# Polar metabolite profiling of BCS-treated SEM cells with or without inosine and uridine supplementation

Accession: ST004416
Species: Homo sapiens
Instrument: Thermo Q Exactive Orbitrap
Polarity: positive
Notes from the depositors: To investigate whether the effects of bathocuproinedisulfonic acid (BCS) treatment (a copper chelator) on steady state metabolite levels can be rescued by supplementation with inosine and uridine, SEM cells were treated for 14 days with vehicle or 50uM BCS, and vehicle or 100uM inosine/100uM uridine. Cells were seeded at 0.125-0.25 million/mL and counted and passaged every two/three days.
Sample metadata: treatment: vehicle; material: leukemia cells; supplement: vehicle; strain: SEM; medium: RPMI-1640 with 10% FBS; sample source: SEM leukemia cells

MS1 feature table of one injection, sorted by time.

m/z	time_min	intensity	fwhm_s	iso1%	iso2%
104.070	5.61	6.0e5	27	-	-
143.081	5.61	5.5e5	32	-	-
276.071	5.61	4.2e5	17	-	-
294.081	5.61	3.5e5	19	-	-
240.050	5.61	1.4e5	17	-	-
614.482	5.61	1.2e5	93	-	-
273.071	5.61	1.2e5	44	-	-
400.305	5.61	1.1e5	88	-	-
691.994	5.61	1.0e5	37	-	-
102.027	5.61	8.2e4	21	-	-
501.002	5.61	7.6e4	19	-	-
750.404	5.61	7.1e4	9	-	-
90.055	5.63	4.9e5	25	-	-
146.045	5.63	3.6e5	21	-	-
156.029	5.63	3.1e5	19	-	-
205.118	5.63	9.4e4	46	-	-
120.070	5.63	8.9e4	9	-	-
104.059	5.63	8.8e4	24	-	-
118.090	5.63	7.9e4	17	-	-
103.052	5.63	7.9e4	12	-	-
153.066	5.63	7.9e4	15	-	-
245.186	5.63	7.6e4	9	-	-
142.050	5.63	7.2e4	25	-	-
155.107	5.63	7.0e4	24	-	-
320.078	5.65	3.1e5	42	-	-
262.092	5.65	1.7e5	62	-	-
548.010	5.65	1.5e5	38	-	-
125.090	5.65	7.6e4	30	-	-
210.061	5.67	5.3e5	23	-	-
185.165	5.67	2.9e5	17	-	-
215.066	5.67	1.4e5	24	-	-
102.051	5.67	1.3e5	29	-	-
813.682	5.67	9.2e4	31	-	-
342.167	5.67	8.4e4	9	-	-
133.079	5.67	6.4e4	8	-	-
817.932	5.69	3.9e5	57	-	-
250.092	5.69	3.1e5	32	-	-
279.071	5.69	2.0e5	32	-	-
260.076	5.69	1.0e5	32	-	-
182.190	5.71	6.1e5	20	-	-
152.057	5.71	3.5e5	17	-	-
235.100	5.71	1.3e5	25	-	-
290.268	5.71	1.2e5	76	-	-
213.160	5.71	1.2e5	157	-	-
514.059	5.71	1.1e5	10	-	-
118.090	5.71	9.6e4	5	-	-
319.081	5.71	7.3e4	17	-	-
156.102	5.73	5.6e5	21	-	-
123.097	5.73	4.7e5	15	-	-
520.072	5.73	1.2e5	12	-	-
118.083	5.73	1.2e5	10	-	-
86.060	5.73	1.1e5	57	-	-
214.032	5.73	9.6e4	10	-	-
115.050	5.73	9.0e4	17	-	-
418.932	5.73	8.0e4	10	-	-
410.073	5.75	4.5e5	15	-	-
428.083	5.75	3.5e5	15	-	-
366.066	5.75	1.9e5	17	-	-
418.949	5.75	1.6e5	24	-	-
118.082	5.75	1.4e5	13	-	-
338.088	5.75	1.3e5	24	-	-
331.209	5.75	1.2e5	14	-	-
384.077	5.75	1.2e5	12	-	-
282.119	5.75	1.1e5	13	-	-
154.050	5.75	9.7e4	35	-	-
383.092	5.75	9.3e4	12	-	-
120.090	5.75	8.7e4	12	-	-
118.052	5.75	8.5e4	10	-	-
388.048	5.75	8.0e4	5	-	-
172.116	5.75	7.5e4	32	-	-
248.076	5.75	7.3e4	20	-	-
433.039	5.75	7.1e4	8	-	-
241.154	5.77	7.0e5	24	-	-
173.165	5.77	4.4e5	13	-	-
116.065	5.77	3.9e5	14	-	-
134.117	5.77	3.1e5	20	-	-
436.931	5.77	2.7e5	25	-	-
275.087	5.77	2.0e5	22	-	-
818.929	5.77	1.5e5	51	-	-
188.128	5.77	1.4e5	32	-	-
203.175	5.77	1.3e5	13	-	-
261.130	5.77	1.3e5	42	-	-
444.043	5.77	1.0e5	13	-	-
350.157	5.77	8.1e4	8	-	-
117.067	5.79	3.5e5	6	-	-
415.029	5.79	1.3e5	18	-	-
76.088	5.79	1.0e5	14	-	-
171.185	5.79	9.2e4	13	-	-
267.083	5.79	9.2e4	52	-	-
138.091	5.79	8.8e4	30	-	-
123.103	5.79	8.6e4	14	-	-
452.929	5.79	6.6e4	7	-	-
522.252	5.79	6.4e4	15	-	-
90.547	5.81	2.2e5	57	-	-
150.128	5.81	1.1e5	37	-	-
830.456	5.81	7.0e4	27	-	-
161.128	5.83	1.2e5	9	-	-
116.055	5.83	1.2e5	21	-	-
186.124	5.83	9.3e4	40	-	-
460.977	5.83	7.0e4	6	-	-
